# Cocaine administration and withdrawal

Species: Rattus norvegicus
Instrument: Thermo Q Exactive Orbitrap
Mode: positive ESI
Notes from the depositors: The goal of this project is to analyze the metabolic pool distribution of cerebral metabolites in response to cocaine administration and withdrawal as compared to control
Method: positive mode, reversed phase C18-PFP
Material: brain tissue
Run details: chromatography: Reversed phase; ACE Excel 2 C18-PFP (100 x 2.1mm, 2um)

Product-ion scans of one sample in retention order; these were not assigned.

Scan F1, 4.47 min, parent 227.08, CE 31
134.13(100)
133.17(76)
208.08(74)
162.15(53)
209.10(52)
175.15(27)
161.17(26)
174.10(13)
166.08(13)
190.10(8)
120.18(7)
167.07(6)
135.20(5)
119.10(5)
191.08(5)
193.15(5)
180.18(5)
165.11(4)
163.18(4)

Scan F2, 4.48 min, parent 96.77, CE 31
69.14(100)
55.15(76)
79.06(48)
67.07(6)
68.13(5)

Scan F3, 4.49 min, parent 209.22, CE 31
134.13(100)
135.11(27)
133.25(13)

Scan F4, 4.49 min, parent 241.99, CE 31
225.10(100)

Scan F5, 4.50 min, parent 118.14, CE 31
72.10(100)

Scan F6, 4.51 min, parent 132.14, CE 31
86.14(100)

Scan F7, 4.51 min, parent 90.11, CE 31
72.13(100)
61.92(88)
60.97(15)
58.08(4)
90.12(3)

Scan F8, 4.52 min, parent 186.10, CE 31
167.07(100)
169.06(77)
110.11(71)
168.29(50)
153.04(19)
157.10(18)
123.16(18)
139.13(17)
140.12(14)
149.21(14)
154.08(13)
126.08(13)
141.09(12)
143.05(12)
151.07(11)
158.05(10)
170.13(9)
111.08(9)
129.14(6)
125.09(5)
155.10(5)
159.04(5)
109.41(4)
142.06(4)
150.20(4)
97.14(4)
138.14(4)
145.05(4)

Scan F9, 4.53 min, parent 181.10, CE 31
134.14(100)
133.18(62)
135.13(24)
149.08(20)
163.07(7)
162.03(5)
132.34(4)

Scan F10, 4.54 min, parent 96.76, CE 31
69.12(100)
55.14(91)
79.14(89)
97.13(16)
67.14(3)

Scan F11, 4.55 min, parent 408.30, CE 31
362.26(100)
306.22(41)
173.09(28)
363.27(26)
288.18(15)
316.20(15)
334.21(10)
345.27(9)
307.32(8)
253.19(8)
289.24(6)
271.07(5)
317.22(4)
390.24(4)

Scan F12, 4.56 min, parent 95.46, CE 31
67.17(100)
67.98(23)
63.20(20)
69.17(12)
77.08(4)

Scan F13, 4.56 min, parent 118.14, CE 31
72.10(100)

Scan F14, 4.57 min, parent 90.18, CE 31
61.92(100)
72.09(89)
60.89(14)
58.10(4)
57.21(3)

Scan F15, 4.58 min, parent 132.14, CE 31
86.23(100)

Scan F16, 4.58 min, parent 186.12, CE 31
167.07(100)
110.05(93)
169.02(93)
168.06(41)
157.09(22)
154.04(18)
140.12(17)
152.98(17)
139.11(17)
123.11(16)
149.17(15)
141.05(12)
111.18(12)
143.16(12)
170.12(11)
158.14(11)
126.14(11)
151.14(9)
125.15(7)
159.12(6)
142.00(5)
145.23(5)
112.09(5)
113.09(5)
129.08(5)
127.22(5)
155.00(4)
138.13(4)

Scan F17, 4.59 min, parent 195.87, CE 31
163.99(100)
163.30(19)
151.09(13)
177.08(8)
178.05(7)
154.16(4)
167.16(4)
179.13(3)

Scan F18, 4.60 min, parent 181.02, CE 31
134.13(100)
133.11(57)
148.96(28)
135.10(22)
163.07(10)
162.08(6)
132.34(6)

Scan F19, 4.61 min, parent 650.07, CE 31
632.17(100)
388.14(94)
631.21(76)
295.63(69)
619.34(63)
593.05(56)
614.38(46)
605.57(44)
315.15(43)
329.85(43)
394.87(41)
603.23(41)
320.46(36)
291.20(34)
354.91(34)
273.60(33)
634.53(32)
622.86(32)
305.73(31)
563.19(30)
350.63(30)
620.16(30)
538.91(30)
628.67(28)
343.98(28)
324.75(28)
536.40(26)
253.20(26)

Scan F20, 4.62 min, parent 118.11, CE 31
72.08(100)

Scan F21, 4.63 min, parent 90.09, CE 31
72.02(100)
61.86(90)
60.68(18)
73.19(4)
58.11(4)
57.19(3)

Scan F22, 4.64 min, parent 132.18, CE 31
86.16(100)

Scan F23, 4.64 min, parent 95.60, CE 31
67.18(100)
68.15(42)
77.14(20)
63.09(16)

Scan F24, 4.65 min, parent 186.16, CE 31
169.04(100)
167.12(90)
110.10(87)
168.23(48)
140.15(20)
123.14(20)
139.13(19)
157.13(19)
126.17(16)
154.02(15)
151.14(14)
153.08(13)
158.13(13)
111.14(13)
170.10(10)
142.97(10)
159.10(10)
149.22(9)
141.07(9)
142.10(8)
150.23(7)
155.08(6)
125.03(5)
127.07(5)
109.21(5)
97.20(4)
121.14(4)
95.15(4)

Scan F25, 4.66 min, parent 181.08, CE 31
134.13(100)
133.18(60)
148.99(25)
135.12(23)
163.07(7)
132.33(5)
162.05(5)

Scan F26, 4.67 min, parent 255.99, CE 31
239.10(100)

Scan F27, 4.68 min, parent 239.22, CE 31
147.17(100)
175.14(93)
133.15(22)
221.12(18)
176.20(9)
148.15(8)
188.14(6)

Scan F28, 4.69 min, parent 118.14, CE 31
72.14(100)

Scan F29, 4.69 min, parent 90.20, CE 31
61.93(100)
72.15(87)
61.21(28)
60.33(7)
62.60(6)
72.94(5)
58.09(3)

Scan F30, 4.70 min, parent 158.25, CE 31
102.10(100)
116.07(5)
103.12(5)
57.21(3)

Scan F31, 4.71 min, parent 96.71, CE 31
79.15(100)
69.17(84)
55.16(65)
68.13(7)
67.10(4)

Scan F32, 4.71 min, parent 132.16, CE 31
86.14(100)

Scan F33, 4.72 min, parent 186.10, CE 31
167.07(100)
110.10(73)
169.05(62)
168.22(50)
157.14(21)
153.05(19)
139.13(18)
149.14(17)
123.17(17)
154.01(16)
126.08(13)
140.15(13)
170.09(12)
143.09(11)
158.11(11)
111.09(10)
151.15(9)
159.14(8)
141.15(8)
155.12(7)
125.09(6)
109.42(5)
144.18(5)
127.17(4)
138.09(4)
129.04(4)
150.12(4)
107.13(4)

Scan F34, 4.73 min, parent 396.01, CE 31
153.13(100)
264.85(56)
350.10(46)
377.12(32)
212.08(21)
367.05(21)
379.24(19)
378.14(18)
351.07(18)
349.01(16)
365.08(16)
364.00(16)
362.97(13)
336.93(11)
260.95(10)
335.09(9)
333.05(9)
203.01(8)
154.04(8)
339.14(7)
166.09(7)
366.02(7)
368.15(7)
386.17(6)
338.09(6)
322.12(6)
321.15(5)
217.12(5)

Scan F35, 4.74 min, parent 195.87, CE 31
163.98(100)
163.20(30)
151.06(24)
177.03(14)
178.12(13)
167.09(7)
149.20(5)
154.14(5)
179.17(4)
137.10(4)
150.35(4)
139.18(4)
168.20(3)
153.05(3)

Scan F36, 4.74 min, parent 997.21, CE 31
929.62(100)
979.57(56)
967.39(51)
951.77(48)
858.67(44)
973.48(42)
842.56(42)
826.02(36)
977.62(36)
968.58(33)
980.39(32)
875.54(32)
780.32(30)
592.04(29)
936.94(29)
864.36(26)
799.72(26)
957.56(25)
590.56(24)
897.68(23)
969.22(22)
742.33(22)
959.43(21)
983.30(20)
467.23(20)
882.71(19)
434.31(17)
978.72(17)

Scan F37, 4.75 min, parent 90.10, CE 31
72.09(100)
61.91(69)
61.07(21)
73.17(7)
59.78(5)
58.13(4)

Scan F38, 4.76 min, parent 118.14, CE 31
72.10(100)

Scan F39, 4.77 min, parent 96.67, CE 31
55.05(100)
69.14(86)
79.16(68)
67.11(13)
96.42(6)

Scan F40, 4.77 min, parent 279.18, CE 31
201.05(100)
202.09(11)
279.10(7)
219.05(3)

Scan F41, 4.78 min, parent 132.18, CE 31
86.12(100)

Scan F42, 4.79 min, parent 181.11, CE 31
134.14(100)
133.07(62)
135.19(23)
148.97(16)
163.09(7)
162.06(5)

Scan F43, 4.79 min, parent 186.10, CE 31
167.06(100)
110.09(70)
169.05(40)
168.25(35)
153.04(18)
139.10(17)
157.07(14)
140.17(13)
123.24(11)
143.04(10)
149.20(10)
126.12(8)
111.13(8)
154.01(8)
130.28(6)
141.05(6)
158.13(6)
125.09(5)
138.13(4)
170.09(4)
159.08(4)
109.19(4)
154.96(4)
142.04(3)

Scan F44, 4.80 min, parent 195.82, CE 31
164.05(100)
163.02(24)
151.07(19)
178.04(13)
177.06(12)
148.99(6)
167.02(5)
150.24(4)
179.12(4)
154.04(4)
137.15(3)

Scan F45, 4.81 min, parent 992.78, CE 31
975.12(100)
953.84(69)
885.60(38)
972.90(36)
969.77(34)
974.37(26)
933.51(22)
764.76(21)
947.87(19)
989.58(15)
977.42(14)
959.13(13)
818.45(13)
863.23(12)
683.26(12)
572.28(12)
983.75(12)
958.08(11)
982.94(11)
962.18(11)
876.80(11)
900.07(10)
845.41(10)
857.46(10)
820.25(10)
748.23(10)
923.95(9)
984.55(9)

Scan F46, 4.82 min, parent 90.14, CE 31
72.13(100)
61.96(94)
61.25(47)
90.16(6)
57.47(5)
73.04(5)
59.25(4)

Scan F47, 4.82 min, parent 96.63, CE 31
69.17(100)
55.16(65)
79.05(56)
67.17(12)
68.22(8)
80.79(5)

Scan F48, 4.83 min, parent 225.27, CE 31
100.10(100)
143.15(7)
101.21(4)
197.06(4)
83.15(4)
207.08(4)
133.18(3)

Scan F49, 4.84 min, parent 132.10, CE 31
86.13(100)

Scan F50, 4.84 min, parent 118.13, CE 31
72.10(100)

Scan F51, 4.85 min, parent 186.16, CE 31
167.06(100)
110.03(73)
71.17(59)
57.12(47)
168.21(38)
169.14(37)
85.23(30)
153.08(27)
157.16(20)
149.14(16)
139.16(16)
154.04(12)
140.15(12)
126.09(12)
123.19(11)
143.03(8)
125.14(8)
155.15(8)
158.12(8)
151.25(8)
159.14(7)
111.15(7)
141.12(6)
99.16(5)
138.09(5)
97.13(5)
170.15(4)
142.04(4)
